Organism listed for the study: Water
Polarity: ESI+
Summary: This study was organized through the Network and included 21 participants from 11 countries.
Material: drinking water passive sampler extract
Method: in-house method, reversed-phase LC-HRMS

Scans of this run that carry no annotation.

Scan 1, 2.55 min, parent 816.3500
(315.079,137)
(337.063,59)
(361.019,86)
(661.081,54)
(683.059,75)
(689.071,48)
(691.055,141)
(697.062,52)
(697.069,56)
(699.050,999)
(700.052,140)
(705.035,88)
(705.046,94)
(711.049,78)
(711.061,74)
(713.039,233)
(715.019,67)
(715.027,72)
(715.038,48)
(719.042,93)
(721.012,54)
(727.018,176)
(727.026,208)
(733.038,120)
(735.016,230)
(735.023,257)
(736.025,41)
(742.985,45)
(742.996,47)
(749.008,282)
(750.012,51)
(755.018,203)
(756.018,48)
(757.010,42)
(770.991,514)
(771.997,66)

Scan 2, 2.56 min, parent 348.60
(121.988,26)
(128.000,23)
(132.000,121)
(138.051,34)
(138.054,24)
(146.016,69)
(149.983,60)
(163.053,39)
(175.043,38)
(178.005,35)
(181.062,42)
(199.987,27)
(203.074,88)
(204.013,36)
(204.021,181)
(207.040,77)
(207.044,73)
(225.053,79)
(233.048,36)
(247.035,33)
(247.041,41)
(247.046,47)
(247.059,28)
(251.029,34)
(269.042,200)
(269.047,195)
(279.054,144)
(287.054,81)
(291.025,64)
(301.035,30)
(309.033,29)
(309.038,22)
(331.043,68)
(331.048,78)
(337.060,999)
(338.063,82)

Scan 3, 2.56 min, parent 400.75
(187.959,35)
(199.989,47)
(255.031,29)
(269.042,28)
(281.011,55)
(281.016,44)
(287.051,30)
(308.969,32)
(325.002,36)
(331.015,35)
(331.020,37)
(331.028,30)
(331.033,35)
(331.040,41)
(331.048,30)
(353.008,36)
(353.019,64)
(353.024,66)
(353.029,35)
(355.002,171)
(361.013,167)
(361.019,196)
(368.990,174)
(375.007,999)
(376.008,71)
(376.013,73)
(376.988,36)
(376.994,39)
(377.008,34)
(381.020,271)
(382.021,33)
(382.026,31)
(390.971,29)
(390.979,29)
(396.982,99)
(396.987,140)

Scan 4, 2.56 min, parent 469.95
(142.936,126)
(142.939,87)
(160.059,88)
(164.917,205)
(337.052,87)
(353.026,319)
(354.994,91)
(359.029,100)
(359.034,124)
(359.040,179)
(359.045,101)
(361.019,630)
(368.987,111)
(368.998,108)
(375.009,457)
(376.988,98)
(376.997,78)
(381.009,138)
(381.017,168)
(387.962,75)
(390.971,703)
(396.987,999)
(397.984,71)
(397.989,107)
(397.995,74)
(403.004,263)
(414.988,72)
(414.997,75)
(422.986,124)
(422.991,110)
(436.964,87)
(442.980,73)
(452.937,136)
(452.943,154)
(458.963,280)
(466.955,115)

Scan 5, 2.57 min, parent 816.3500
(315.079,166)
(337.060,76)
(361.016,108)
(661.077,65)
(683.059,103)
(683.070,70)
(689.071,60)
(689.078,57)
(691.055,182)
(697.058,61)
(697.065,80)
(699.046,999)
(700.052,149)
(705.042,118)
(711.049,109)
(711.057,98)
(713.035,324)
(715.027,68)
(715.034,59)
(719.038,107)
(719.049,105)
(721.008,66)
(721.019,65)
(727.026,256)
(728.022,57)
(733.030,163)
(735.020,272)
(735.027,231)
(742.988,62)
(749.008,345)
(750.012,57)
(755.014,219)
(756.018,54)
(770.987,465)
(771.989,75)
(771.997,66)

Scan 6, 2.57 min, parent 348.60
(121.986,29)
(132.002,111)
(138.051,35)
(146.018,77)
(149.983,53)
(163.053,41)
(175.046,39)
(178.006,33)
(181.061,34)
(181.064,32)
(199.989,24)
(203.074,87)
(204.024,171)
(207.043,81)
(217.055,26)
(225.053,78)
(233.051,32)
(247.039,36)
(247.046,39)
(247.050,35)
(247.055,29)
(247.059,32)
(251.029,33)
(251.034,31)
(261.046,23)
(263.030,24)
(269.045,175)
(279.054,135)
(287.054,79)
(291.026,51)
(291.031,46)
(301.038,27)
(331.049,77)
(337.061,999)
(338.064,77)
(339.046,23)

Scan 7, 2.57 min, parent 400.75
(187.958,36)
(199.991,57)
(255.031,27)
(269.001,27)
(281.009,52)
(281.014,46)
(308.972,35)
(324.995,29)
(325.000,38)
(328.998,29)
(329.003,32)
(331.018,39)
(331.026,33)
(331.044,29)
(353.011,44)
(353.022,57)
(355.003,180)
(356.003,30)
(361.003,34)
(361.019,205)
(368.991,172)
(375.010,999)
(376.008,76)
(376.989,36)
(376.997,39)
(377.005,38)
(381.018,274)
(381.023,279)
(382.019,30)
(382.024,31)
(382.032,30)
(390.966,32)
(390.975,47)
(393.057,30)
(393.062,26)
(396.991,158)

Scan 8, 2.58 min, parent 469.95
(142.936,121)
(160.057,76)
(160.061,76)
(164.917,204)
(164.921,221)
(353.024,357)
(353.030,341)
(355.000,143)
(359.040,152)
(359.046,121)
(361.014,511)
(361.022,561)
(362.018,76)
(368.991,138)
(368.996,113)
(369.001,75)
(375.007,574)
(381.020,177)
(381.029,127)
(390.969,709)
(390.975,661)
(396.991,999)
(397.993,100)
(403.005,258)
(403.014,207)
(414.995,91)
(422.984,99)
(422.989,122)
(442.978,97)
(442.984,94)
(452.944,166)
(458.958,330)
(458.964,316)
(466.950,96)
(466.959,142)
(466.971,80)

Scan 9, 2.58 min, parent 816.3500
(315.079,241)
(337.061,125)
(361.017,101)
(361.022,105)
(661.082,93)
(669.076,83)
(683.060,140)
(683.067,119)
(689.072,72)
(689.083,75)
(691.056,257)
(697.070,100)
(699.047,999)
(700.054,143)
(705.044,169)
(711.051,119)
(711.058,140)
(713.036,369)
(715.032,74)
(715.039,67)
(719.039,98)
(719.050,130)
(721.009,80)
(721.017,99)
(721.024,81)
(727.027,397)
(728.027,68)
(733.035,190)
(733.047,169)
(735.025,286)
(742.994,83)
(749.010,449)
(750.017,70)
(755.016,224)
(770.992,544)
(771.991,67)

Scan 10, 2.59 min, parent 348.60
(121.988,26)
(128.001,23)
(132.002,117)
(138.051,37)
(146.016,64)
(149.983,65)
(163.053,40)
(175.044,45)
(178.008,36)
(181.062,45)
(199.989,27)
(203.074,99)
(204.024,179)
(207.043,91)
(217.055,24)
(221.051,22)
(225.053,85)
(233.048,34)
(247.039,46)
(247.044,36)
(247.048,39)
(247.053,38)
(247.062,29)
(251.029,35)
(251.034,33)
(269.045,221)
(279.054,132)
(287.054,87)
(291.026,65)
(301.030,21)
(301.038,26)
(309.036,21)
(331.049,96)
(337.061,999)
(338.064,94)
(339.046,23)

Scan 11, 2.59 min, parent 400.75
(187.960,31)
(199.989,45)
(269.001,25)
(269.043,26)
(281.009,40)
(287.057,34)
(308.972,28)
(314.985,27)
(324.995,27)
(325.000,33)
(325.005,33)
(331.018,31)
(331.023,24)
(331.028,30)
(331.044,47)
(353.022,69)
(355.000,205)
(361.017,176)
(361.022,136)
(368.991,142)
(375.007,999)
(376.000,43)
(376.011,73)
(376.022,35)
(376.992,33)
(377.000,31)
(381.020,237)
(382.016,26)
(382.024,25)
(387.963,26)
(390.969,36)
(390.977,36)
(393.054,26)
(393.059,25)
(396.982,91)
(396.988,124)

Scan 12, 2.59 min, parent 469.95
(142.935,118)
(142.938,112)
(160.057,120)
(160.061,95)
(164.919,223)
(337.058,99)
(353.022,382)
(353.027,412)
(355.000,126)
(355.005,96)
(359.032,111)
(359.040,162)
(359.048,117)
(361.017,477)
(368.983,95)
(368.988,137)
(368.993,160)
(375.007,512)
(381.018,180)
(390.969,725)
(390.977,596)
(391.972,92)
(396.988,999)
(402.994,107)
(403.002,233)
(403.016,134)
(422.984,90)
(422.989,119)
(442.978,96)
(452.938,160)
(458.945,99)
(458.958,329)
(458.964,219)
(458.973,126)
(466.944,88)
(466.956,125)

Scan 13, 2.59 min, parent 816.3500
(315.077,276)
(337.058,139)
(361.017,112)
(661.075,120)
(661.085,140)
(667.087,83)
(669.072,110)
(669.083,85)
(683.056,172)
(683.064,195)
(689.076,105)
(691.056,333)
(697.063,99)
(697.070,127)
(699.044,999)
(700.046,143)
(705.044,217)
(711.054,191)
(711.062,169)
(713.036,437)
(715.032,70)
(719.047,115)
(721.009,99)
(721.017,107)
(727.023,484)
(728.019,70)
(728.031,73)
(733.039,249)
(735.017,310)
(742.990,112)
(743.001,86)
(749.006,530)
(750.009,85)
(755.016,235)
(770.989,535)
(771.995,75)

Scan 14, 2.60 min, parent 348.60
(121.986,26)
(121.989,22)
(132.002,110)
(138.049,31)
(138.052,27)
(146.018,68)
(149.983,52)
(163.053,39)
(175.044,37)
(178.008,40)
(181.064,44)
(203.074,88)
(204.024,175)
(207.043,86)
(221.049,21)
(225.053,81)
(233.051,33)
(247.035,29)
(247.042,43)
(247.046,42)
(247.055,35)
(247.059,30)
(247.066,20)
(251.032,38)
(263.030,21)
(269.045,175)
(279.054,135)
(287.054,80)
(291.028,55)
(301.038,21)
(331.049,86)
(337.061,999)
(338.064,84)
(339.040,26)
(339.048,24)

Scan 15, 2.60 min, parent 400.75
(187.960,40)
(199.987,41)
(255.031,27)
(269.004,33)
(281.011,53)
(281.016,36)
(287.052,29)
(308.969,30)
(314.987,36)
(325.000,38)
(325.010,33)
(329.001,35)
(331.015,32)
(331.021,33)
(331.026,26)
(331.031,33)
(331.038,54)
(353.017,60)
(355.003,222)
(361.017,165)
(368.991,183)
(373.014,29)
(375.010,999)
(376.003,50)
(376.008,68)
(376.014,78)
(376.989,27)
(377.000,32)
(381.020,211)
(382.021,34)
(382.027,30)
(390.969,33)
(390.975,34)
(390.980,29)
(393.057,38)
(396.988,124)

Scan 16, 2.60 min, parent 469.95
(142.936,180)
(160.055,114)
(160.061,127)
(164.919,214)
(293.096,108)
(315.074,97)
(337.058,104)
(353.024,580)
(353.030,560)
(355.000,139)
(355.011,106)
(359.040,240)
(359.048,143)
(361.017,653)
(368.991,160)
(368.996,158)
(375.007,769)
(381.020,208)
(381.029,136)
(390.972,914)
(391.975,93)
(396.994,999)
(397.990,115)
(397.996,122)
(403.005,296)
(403.011,301)
(403.016,160)
(414.998,99)
(422.989,160)
(436.968,113)
(442.981,90)
(442.987,116)
(452.941,203)
(452.947,150)
(458.958,329)
(466.959,188)

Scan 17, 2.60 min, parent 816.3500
(315.077,297)
(337.061,162)
(361.019,129)
(661.085,168)
(667.095,91)
(669.072,152)
(675.085,70)
(683.068,218)
(689.076,157)
(691.060,395)
(697.070,119)
(699.047,999)
(700.054,146)
(700.061,124)
(705.047,274)
(711.054,204)
(711.062,184)
(713.040,455)
(714.045,74)
(719.043,115)
(719.054,132)
(721.013,145)
(721.021,122)
(727.031,510)
(728.019,81)
(728.031,94)
(733.039,248)
(735.021,290)
(735.029,280)
(742.997,116)
(749.006,469)
(750.009,86)
(750.017,78)
(755.020,249)
(770.989,488)
(772.003,72)

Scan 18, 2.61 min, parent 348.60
(121.988,37)
(128.001,28)
(132.002,117)
(138.051,37)
(146.018,76)
(149.983,62)
(163.053,46)
(175.046,41)
(178.008,44)
(181.062,53)
(203.074,92)
(204.014,26)
(204.022,185)
(207.043,99)
(217.053,23)
(225.051,96)
(225.056,88)
(233.051,42)
(247.042,46)
(247.048,43)
(247.055,35)
(247.064,25)
(251.034,49)
(269.043,203)
(269.047,200)
(279.054,149)
(287.054,106)
(291.026,64)
(301.035,27)
(309.036,25)
(331.049,110)
(337.058,999)
(338.061,107)
(339.040,29)
(339.046,25)
(339.051,23)

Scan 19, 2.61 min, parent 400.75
(187.956,41)
(187.960,43)
(199.991,50)
(255.031,35)
(269.001,37)
(269.006,35)
(269.043,34)
(281.011,57)
(287.054,42)
(308.974,37)
(325.002,51)
(329.001,36)
(331.023,38)
(331.028,45)
(331.033,48)
(331.038,73)
(331.044,75)
(353.019,91)
(353.024,103)
(353.030,91)
(355.003,271)
(361.017,194)
(368.985,169)
(368.993,181)
(375.007,999)
(376.003,68)
(376.008,75)
(376.022,35)
(376.989,34)
(377.000,38)
(381.020,280)
(390.977,37)
(393.045,34)
(393.054,53)
(396.988,125)
(396.999,97)

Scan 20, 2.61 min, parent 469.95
(142.936,208)
(142.940,160)
(160.057,184)
(160.062,155)
(164.917,197)
(293.094,120)
(315.079,170)
(337.055,151)
(337.061,140)
(353.024,709)
(355.000,134)
(359.038,217)
(359.043,226)
(361.019,552)
(368.991,171)
(368.996,126)
(375.007,712)
(381.009,155)
(381.018,232)
(381.023,212)
(381.031,119)
(390.972,848)
(391.975,132)
(396.988,999)
(403.002,249)
(403.008,261)
(403.014,214)
(422.989,120)
(422.995,122)
(436.971,117)
(452.932,128)
(452.947,176)
(458.955,231)
(458.961,316)
(466.953,157)
(466.962,223)

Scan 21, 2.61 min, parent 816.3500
(315.079,444)
(337.061,201)
(361.019,140)
(661.078,272)
(661.085,247)
(667.087,107)
(667.098,128)
(669.072,230)
(675.088,94)
(683.060,348)
(689.076,203)
(689.083,164)
(691.060,510)
(697.070,135)
(699.047,999)
(700.035,94)
(700.050,154)
(700.061,104)
(705.040,368)
(711.051,229)
(711.062,248)
(713.032,420)
(713.044,490)
(719.051,118)
(721.013,172)
(721.021,133)
(727.027,624)
(728.027,119)
(733.039,302)
(735.017,334)
(742.994,149)
(749.010,542)
(750.013,102)
(755.004,140)
(755.023,248)
(770.993,530)

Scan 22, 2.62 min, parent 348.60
(121.988,34)
(128.000,27)
(132.002,130)
(138.049,30)
(146.017,62)
(149.981,61)
(163.051,44)
(175.044,44)
(178.007,42)
(181.062,52)
(199.989,24)
(203.074,90)
(204.014,30)
(204.024,166)
(207.043,107)
(221.053,24)
(225.051,94)
(233.050,34)
(247.037,35)
(247.044,44)
(247.050,41)
(247.055,42)
(247.061,27)
(251.032,46)
(263.030,23)
(269.045,205)
(279.054,139)
(287.054,99)
(291.026,59)
(291.038,24)
(301.035,24)
(309.036,22)
(331.049,108)
(337.060,999)
(338.064,88)
(339.043,28)

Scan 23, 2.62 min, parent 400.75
(187.958,48)
(199.987,58)
(199.991,50)
(268.999,40)
(269.040,38)
(269.047,36)
(281.009,60)
(287.054,47)
(308.971,38)
(325.000,48)
(329.006,36)
(331.013,37)
(331.026,39)
(331.038,76)
(331.046,81)
(353.014,69)
(353.022,94)
(353.030,69)
(355.000,314)
(356.003,38)
(361.019,200)
(361.030,57)
(368.991,193)
(375.010,999)
(375.997,36)
(376.008,91)
(376.016,85)
(376.992,36)
(381.020,278)
(381.031,153)
(382.027,38)
(390.974,40)
(393.051,59)
(393.056,60)
(396.991,150)
(397.002,53)

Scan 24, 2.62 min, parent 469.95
(142.935,165)
(142.938,173)
(160.057,194)
(164.919,212)
(293.096,128)
(315.077,115)
(337.055,132)
(337.063,127)
(353.027,764)
(354.997,169)
(355.003,189)
(359.037,198)
(359.043,275)
(359.048,158)
(361.014,462)
(361.019,470)
(361.033,133)
(368.985,169)
(368.996,139)
(375.004,775)
(381.015,164)
(381.020,270)
(390.972,788)
(390.977,642)
(396.991,999)
(403.005,236)
(422.983,126)
(422.989,148)
(452.932,107)
(452.941,208)
(452.950,150)
(458.957,294)
(458.969,175)
(466.953,211)
(466.962,181)
(466.968,146)

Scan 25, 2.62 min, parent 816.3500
(315.082,875)
(337.058,247)
(337.063,289)
(361.019,171)
(661.078,407)
(661.085,405)
(667.083,158)
(667.091,222)
(667.105,160)
(669.072,321)
(669.083,266)
(669.090,173)
(683.056,435)
(683.064,484)
(689.072,265)
(691.060,660)
(697.077,164)
(699.043,999)
(700.053,164)
(705.043,515)
(711.062,379)
(713.040,655)
(719.046,167)
(721.017,220)
(721.024,173)
(727.027,778)
(728.026,155)
(733.039,354)
(735.021,323)
(735.036,253)
(742.993,206)
(749.010,569)
(755.019,245)
(755.031,220)
(770.988,434)
(770.996,463)

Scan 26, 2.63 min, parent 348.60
(121.988,31)
(124.006,22)
(128.000,29)
(132.002,114)
(138.051,33)
(146.017,67)
(149.981,59)
(163.051,47)
(175.044,37)
(178.009,37)
(181.060,53)
(181.066,48)
(183.042,22)
(203.074,87)
(204.012,27)
(204.024,171)
(207.043,116)
(217.055,22)
(225.053,110)
(233.050,35)
(247.042,42)
(247.048,40)
(247.055,38)
(247.059,34)
(251.032,47)
(263.030,23)
(269.047,188)
(279.054,136)
(287.054,100)
(291.026,55)
(301.035,23)
(331.046,122)
(337.060,999)
(338.064,86)
(339.038,27)
(339.045,29)

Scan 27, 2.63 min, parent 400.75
(187.960,42)
(199.987,49)
(225.053,39)
(269.003,43)
(269.038,36)
(269.043,50)
(281.011,68)
(287.049,40)
(287.056,48)
(308.969,36)
(324.997,49)
(325.007,38)
(331.023,37)
(331.041,102)
(353.008,38)
(353.019,104)
(353.027,86)
(353.035,46)
(355.005,328)
(361.003,46)
(361.017,164)
(361.999,39)
(368.991,215)
(368.996,157)
(373.014,35)
(375.010,999)
(376.008,88)
(376.016,65)
(381.012,125)
(381.023,253)
(390.972,42)
(390.977,43)
(393.048,48)
(393.056,82)
(393.062,59)
(396.991,122)

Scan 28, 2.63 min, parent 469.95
(142.933,109)
(142.936,181)
(142.940,148)
(160.059,164)
(164.919,240)
(293.099,171)
(315.077,119)
(315.082,111)
(337.053,113)
(337.060,160)
(353.022,807)
(353.027,778)
(354.997,152)
(355.003,157)
(359.040,288)
(359.045,259)
(361.017,586)
(368.991,191)
(368.996,145)
(375.007,929)
(381.012,203)
(381.020,290)
(381.029,202)
(390.972,914)
(396.988,999)
(396.993,951)
(403.005,245)
(403.013,189)
(422.986,141)
(452.941,157)
(452.950,182)
(458.957,296)
(458.966,269)
(466.950,193)
(466.965,234)
(466.971,140)

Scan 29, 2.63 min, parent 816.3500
(315.079,648)
(337.060,244)
(361.022,132)
(647.090,136)
(647.097,146)
(661.082,483)
(667.094,219)
(669.076,337)
(675.088,127)
(683.064,515)
(685.046,165)
(689.072,258)
(689.079,307)
(691.056,617)
(692.064,110)
(697.070,144)
(699.043,999)
(700.046,152)
(700.061,128)
(705.040,488)
(705.047,476)
(711.062,379)
(713.043,597)
(719.050,121)
(721.009,236)
(721.017,252)
(727.027,769)
(728.026,140)
(733.039,280)
(733.047,278)
(735.021,320)
(742.997,186)
(749.006,498)
(755.015,190)
(755.023,220)
(770.992,413)

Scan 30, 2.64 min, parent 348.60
(121.986,29)
(121.989,30)
(124.004,22)
(128.000,30)
(132.001,98)
(138.051,29)
(146.016,58)
(146.019,51)
(149.981,67)
(149.988,23)
(163.051,60)
(175.044,35)
(178.008,36)
(181.062,66)
(203.074,80)
(203.973,23)
(204.024,170)
(207.043,129)
(225.051,127)
(233.048,34)
(247.037,43)
(247.044,54)
(247.061,23)
(251.034,50)
(263.027,23)
(269.045,219)
(279.054,127)
(287.054,121)
(291.026,61)
(309.036,25)
(331.043,134)
(331.049,142)
(337.061,999)
(338.064,76)
(339.038,31)
(339.043,32)

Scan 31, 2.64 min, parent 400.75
(187.958,48)
(199.989,41)
(207.043,38)
(225.053,41)
(269.001,59)
(269.043,39)
(281.009,54)
(281.014,52)
(281.018,41)
(287.047,42)
(287.054,53)
(308.969,50)
(324.997,51)
(331.018,47)
(331.041,92)
(353.011,63)
(353.019,89)
(353.027,81)
(355.005,398)
(361.014,148)
(361.019,134)
(361.994,42)
(368.991,225)
(368.996,174)
(373.012,38)
(375.007,999)
(376.000,55)
(376.011,92)
(376.022,41)
(381.026,222)
(390.977,44)
(393.051,65)
(393.059,77)
(393.068,39)
(396.991,127)
(396.996,96)

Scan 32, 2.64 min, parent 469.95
(142.936,199)
(160.059,249)
(164.917,155)
(293.099,201)
(315.069,172)
(337.053,140)
(337.063,175)
(353.024,999)
(354.033,137)
(355.005,232)
(359.038,318)
(361.017,491)
(368.993,202)
(375.010,958)
(376.000,120)
(381.018,240)
(390.972,762)
(396.991,851)
(403.013,219)
(422.983,142)
(452.935,166)
(452.947,158)
(458.957,266)
(466.956,245)

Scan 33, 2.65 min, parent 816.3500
(315.079,773)
(337.061,306)
(353.024,149)
(353.030,129)
(647.093,165)
(647.100,164)
(661.085,619)
(667.091,302)
(669.076,433)
(675.088,151)
(683.060,637)
(685.043,185)
(689.076,323)
(691.056,660)
(697.070,178)
(697.081,157)
(699.044,999)
(700.046,149)
(700.053,138)
(705.044,590)
(705.062,252)
(711.054,370)
(711.069,293)
(713.040,639)
(719.050,137)
(721.013,273)
(727.027,774)
(728.030,151)
(733.035,344)
(735.025,282)
(742.986,167)
(742.993,174)
(749.014,504)
(755.019,251)
(755.027,215)
(770.988,343)

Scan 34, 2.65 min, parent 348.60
(121.988,34)
(124.004,25)
(128.000,33)
(132.002,108)
(137.038,23)
(138.049,26)
(138.052,29)
(146.018,61)
(149.983,64)
(163.053,70)
(175.044,36)
(178.008,37)
(181.062,69)
(203.074,92)
(203.971,23)
(204.024,154)
(207.043,148)
(221.053,22)
(225.053,135)
(233.051,33)
(247.037,32)
(247.044,49)
(247.057,33)
(251.032,59)
(269.045,208)
(279.057,115)
(281.030,23)
(287.054,161)
(291.023,57)
(291.031,51)
(309.036,23)
(331.049,146)
(337.061,999)
(338.061,87)
(339.033,22)
(339.040,42)

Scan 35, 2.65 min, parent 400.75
(187.958,45)
(199.985,39)
(199.989,54)
(207.043,40)
(225.051,46)
(269.001,64)
(269.043,51)
(269.050,42)
(281.009,79)
(287.052,57)
(287.056,48)
(308.969,40)
(324.997,51)
(325.002,47)
(331.026,39)
(331.038,99)
(331.043,106)
(353.016,100)
(353.024,98)
(355.000,422)
(356.009,40)
(357.035,40)
(361.014,130)
(361.022,112)
(361.996,48)
(368.991,220)
(373.009,42)
(375.010,999)
(376.008,73)
(377.008,41)
(381.009,65)
(381.023,232)
(390.975,39)
(393.054,80)
(396.985,122)
(396.994,116)

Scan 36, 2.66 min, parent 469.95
(142.938,174)
(160.059,258)
(164.919,160)
(293.099,189)
(315.077,221)
(337.058,184)
(353.024,954)
(354.998,231)
(359.038,335)
(361.019,454)
(368.988,269)
(375.007,999)
(381.020,196)
(390.972,732)
(396.988,829)
(403.008,240)
(414.989,123)
(422.989,176)
(452.938,226)
(458.960,290)
(466.953,290)

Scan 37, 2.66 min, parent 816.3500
(315.079,729)
(337.061,240)
(647.086,227)
(647.093,247)
(661.078,693)
(667.087,306)
(667.098,272)
(669.076,490)
(675.092,165)
(683.064,705)
(685.039,245)
(685.046,213)
(689.072,329)
(689.080,403)
(691.060,747)
(697.063,174)
(699.036,915)
(699.044,999)
(700.042,173)
(705.044,619)
(711.047,288)
(711.058,393)
(711.069,343)
(713.036,563)
(721.009,283)
(721.017,272)
(721.024,240)
(727.027,850)
(733.032,285)
(733.039,333)
(735.017,294)
(735.028,249)
(742.993,214)
(749.006,535)
(755.019,226)
(770.988,325)

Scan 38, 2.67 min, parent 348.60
(121.988,35)
(124.006,30)
(128.001,37)
(132.002,107)
(138.051,35)
(146.018,65)
(149.982,65)
(149.985,54)
(163.051,68)
(175.044,35)
(178.006,34)
(178.011,32)
(181.064,78)
(203.074,85)
(203.972,28)
(204.014,34)
(204.024,167)
(207.043,179)
(225.053,158)
(233.051,41)
(247.039,44)
(247.044,51)
(247.059,32)
(251.034,73)
(269.045,245)
(279.057,120)
(281.033,26)
(287.057,157)
(291.023,66)
(309.033,27)
(331.049,196)
(331.059,34)
(337.061,999)
(338.061,97)
(339.038,40)
(339.043,45)

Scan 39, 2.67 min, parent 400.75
(187.958,47)
(199.985,43)
(199.991,62)
(225.053,60)
(269.004,66)
(269.008,43)
(269.043,74)
(281.009,81)
(287.049,65)
(287.054,61)
(308.974,52)
(325.000,52)
(331.038,131)
(331.044,125)
(353.017,82)
(353.022,85)
(353.032,51)
(355.003,452)
(356.001,46)
(361.003,65)
(361.014,136)
(361.022,134)
(361.996,50)
(362.002,52)
(368.991,226)
(369.007,44)
(373.006,46)
(373.014,45)
(375.010,999)
(376.006,70)
(376.019,72)
(381.023,219)
(381.031,119)
(393.045,48)
(393.054,90)
(396.988,112)

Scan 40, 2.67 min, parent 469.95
(142.936,163)
(160.059,203)
(164.917,155)
(269.045,100)
(293.092,125)
(293.096,121)
(315.072,131)
(337.053,96)
(337.061,130)
(353.027,999)
(353.035,342)
(354.022,103)
(354.027,139)
(355.003,183)
(359.027,131)
(359.035,226)
(359.043,304)
(361.022,349)
(368.988,191)
(375.005,779)
(375.010,912)
(381.015,205)
(381.023,170)
(390.975,529)
(390.986,216)
(396.988,633)
(397.002,227)
(402.999,126)
(403.008,159)
(422.986,176)
(452.938,106)
(452.947,156)
(458.955,171)
(458.964,175)
(466.941,97)
(466.959,288)
